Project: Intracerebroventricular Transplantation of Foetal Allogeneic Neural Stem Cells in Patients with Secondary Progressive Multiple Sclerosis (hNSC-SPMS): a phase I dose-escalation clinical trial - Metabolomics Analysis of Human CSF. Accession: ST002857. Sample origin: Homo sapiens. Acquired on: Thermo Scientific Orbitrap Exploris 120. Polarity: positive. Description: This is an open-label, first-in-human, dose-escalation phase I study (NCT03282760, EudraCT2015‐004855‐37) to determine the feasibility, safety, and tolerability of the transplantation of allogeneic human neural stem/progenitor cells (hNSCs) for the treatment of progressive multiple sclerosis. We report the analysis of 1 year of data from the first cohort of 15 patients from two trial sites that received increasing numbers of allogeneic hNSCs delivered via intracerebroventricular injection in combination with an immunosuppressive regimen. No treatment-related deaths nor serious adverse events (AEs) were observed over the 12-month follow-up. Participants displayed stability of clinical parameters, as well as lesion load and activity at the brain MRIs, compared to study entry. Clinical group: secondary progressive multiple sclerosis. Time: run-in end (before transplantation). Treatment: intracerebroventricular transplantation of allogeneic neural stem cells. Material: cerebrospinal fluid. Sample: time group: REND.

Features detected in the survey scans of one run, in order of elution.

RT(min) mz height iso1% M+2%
2.33 717.1329 8.5e4 65 -
2.33 361.5580 7.7e4 49 -
2.33 382.0714 7.0e4 - -
2.33 671.1271 6.1e4 36 -
2.34 429.0888 7.5e5 31 19
2.34 407.1830 4.5e5 - -
2.34 251.1279 1.5e5 - -
2.34 225.0429 7.0e4 - -
2.34 716.1934 6.8e4 54 39
2.34 328.2177 6.2e4 - -
2.34 555.0795 5.9e4 - -
2.34 336.2510 5.1e4 - -
2.34 390.2980 5.2e5 19 -
2.34 178.0685 2.8e5 - -
2.34 449.1639 2.6e5 - -
2.34 319.2244 2.0e5 - -
2.34 393.2612 9.3e4 32 -
2.34 372.8818 7.0e4 - -
2.34 709.0915 5.9e4 - -
2.34 653.1246 5.4e4 55 -
2.34 710.0918 4.4e4 - -
2.34 309.2061 3.6e5 - -
2.34 99.0555 1.8e5 - -
2.34 171.0950 1.6e5 - -
2.34 300.2226 1.4e5 - -
2.34 128.1183 9.4e4 - -
2.35 442.2590 5.0e5 31 -
2.35 397.2010 4.5e5 - -
2.35 388.2824 3.9e5 21 -
2.35 198.1852 2.3e5 - -
2.35 440.2433 2.1e5 - -
2.35 366.3003 1.6e5 - -
2.35 263.1278 1.1e5 - -
2.35 435.1569 7.1e4 - -
2.35 123.0793 5.9e4 - -
2.35 320.2561 5.6e5 21 -
2.35 280.2635 4.0e5 21 -
2.35 926.2488 1.6e5 87 62
2.35 431.2980 9.3e4 - -
2.35 332.3313 9.2e4 - -
2.35 197.1536 7.7e4 - -
2.35 939.5962 7.4e4 72 -
2.35 501.1077 6.7e4 - -
2.36 387.2718 2.6e5 21 -
2.36 382.3164 6.8e4 - -
2.36 931.2044 3.8e5 87 73
2.36 243.1356 1.6e5 - -
2.36 105.9537 8.7e4 - -
2.36 579.1058 8.5e4 52 -
2.37 343.2456 7.3e5 17 -
2.37 211.1094 1.6e5 - -
2.37 319.1880 1.4e5 - -
2.37 297.2061 1.4e5 - -
2.37 314.2326 1.3e5 - -
2.37 338.2902 1.0e5 - -
2.37 488.8725 6.6e4 - -
2.37 113.0711 6.7e5 - -
2.37 124.0871 5.9e5 - -
2.37 277.2374 4.6e5 18 -
2.37 294.2639 4.3e5 13 -
2.37 249.1850 4.2e5 14 -
2.37 83.0605 3.1e5 - -
2.37 330.1806 1.3e5 - -
2.37 312.2298 7.4e4 - -
2.37 322.2952 6.8e4 - -
2.37 556.8601 5.0e4 - -
2.37 340.2612 5.0e4 - -
2.38 241.1774 8.3e5 - -
2.38 219.1955 2.7e5 - -
2.38 795.2039 1.3e5 67 49
2.38 472.9022 1.2e5 - -
2.38 236.2221 9.5e4 - -
2.38 790.2486 8.2e4 - -
2.38 791.2492 6.8e4 - -
2.38 653.2100 5.1e4 - -
2.38 389.1607 4.9e4 - -
2.38 235.1693 4.3e5 - -
2.38 487.0920 3.9e5 37 -
2.38 80.0495 3.0e5 - -
2.38 355.2844 2.4e5 - -
2.38 103.9555 1.7e5 - -
2.38 381.2612 1.1e5 - -
2.38 577.1059 6.7e4 - -
2.38 835.1240 6.6e4 74 46
2.38 278.2479 6.5e4 - -
2.38 145.9792 5.8e4 - -
2.38 647.3925 4.7e4 55 -
2.38 341.3162 4.6e4 - -
2.38 296.2585 7.2e5 18 -
2.38 204.1383 2.4e5 - -
2.38 206.1006 9.1e4 - -
2.38 335.2193 8.6e4 - -
2.38 762.1810 7.6e4 70 50
2.38 745.1544 7.5e4 67 51
2.38 482.1365 4.8e4 - -
2.38 537.1488 4.3e4 - -
2.39 637.1093 4.6e5 48 32
2.39 357.3000 4.3e5 19 -
2.39 339.2895 1.0e5 - -
2.39 375.3105 9.8e4 - -
